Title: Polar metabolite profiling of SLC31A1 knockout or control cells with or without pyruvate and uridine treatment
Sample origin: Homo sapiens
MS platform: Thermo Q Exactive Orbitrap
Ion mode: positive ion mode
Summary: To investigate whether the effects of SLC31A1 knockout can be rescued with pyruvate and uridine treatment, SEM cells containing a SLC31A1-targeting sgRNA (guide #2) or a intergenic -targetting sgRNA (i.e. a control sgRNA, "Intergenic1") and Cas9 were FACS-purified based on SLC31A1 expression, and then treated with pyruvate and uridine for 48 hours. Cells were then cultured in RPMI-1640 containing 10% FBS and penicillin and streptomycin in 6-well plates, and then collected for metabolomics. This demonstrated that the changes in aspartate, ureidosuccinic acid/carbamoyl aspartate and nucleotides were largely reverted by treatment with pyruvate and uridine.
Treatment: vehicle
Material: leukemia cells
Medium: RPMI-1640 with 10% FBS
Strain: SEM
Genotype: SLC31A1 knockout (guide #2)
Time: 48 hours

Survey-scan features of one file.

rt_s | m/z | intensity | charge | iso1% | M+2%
203 | 198.128 | 5.2e4 | - | - | -
203 | 813.612 | 5.1e4 | - | - | -
203 | 420.956 | 4.9e4 | - | - | -
203 | 744.585 | 4.6e4 | - | - | -
205 | 904.584 | 5.4e4 | - | - | -
205 | 241.150 | 4.9e4 | - | - | -
206 | 171.076 | 3.6e5 | - | - | -
206 | 478.952 | 2.8e5 | - | - | -
206 | 446.009 | 1.8e5 | - | - | -
206 | 377.144 | 1.0e5 | - | - | -
206 | 176.092 | 9.5e4 | - | - | -
206 | 444.378 | 6.9e4 | - | - | -
206 | 334.076 | 5.7e4 | - | - | -
206 | 111.493 | 5.5e4 | - | - | -
206 | 109.076 | 4.6e4 | - | - | -
206 | 809.582 | 4.2e4 | - | - | -
206 | 164.055 | 3.8e4 | - | - | -
206 | 772.576 | 3.8e4 | - | - | -
206 | 237.196 | 3.8e4 | - | - | -
208 | 393.284 | 2.3e5 | - | - | -
208 | 185.027 | 8.1e4 | - | - | -
208 | 431.092 | 5.6e4 | - | - | -
208 | 783.564 | 4.8e4 | - | - | -
208 | 102.074 | 3.4e4 | - | - | -
209 | 311.178 | 5.1e4 | - | - | -
211 | 411.942 | 1.0e5 | - | - | -
211 | 270.315 | 9.1e4 | - | - | -
211 | 193.159 | 4.9e4 | - | - | -
211 | 232.118 | 3.9e4 | - | - | -
212 | 229.082 | 1.6e5 | - | - | -
212 | 270.061 | 7.1e4 | - | - | -
212 | 128.090 | 6.3e4 | - | - | -
212 | 258.095 | 4.6e4 | - | - | -
212 | 438.377 | 4.3e4 | - | - | -
212 | 310.110 | 4.1e4 | - | - | -
212 | 152.082 | 3.8e4 | - | - | -
212 | 229.064 | 3.8e4 | - | - | -
212 | 161.165 | 3.4e4 | - | - | -
214 | 413.993 | 1.3e5 | - | - | -
214 | 446.223 | 4.9e4 | - | - | -
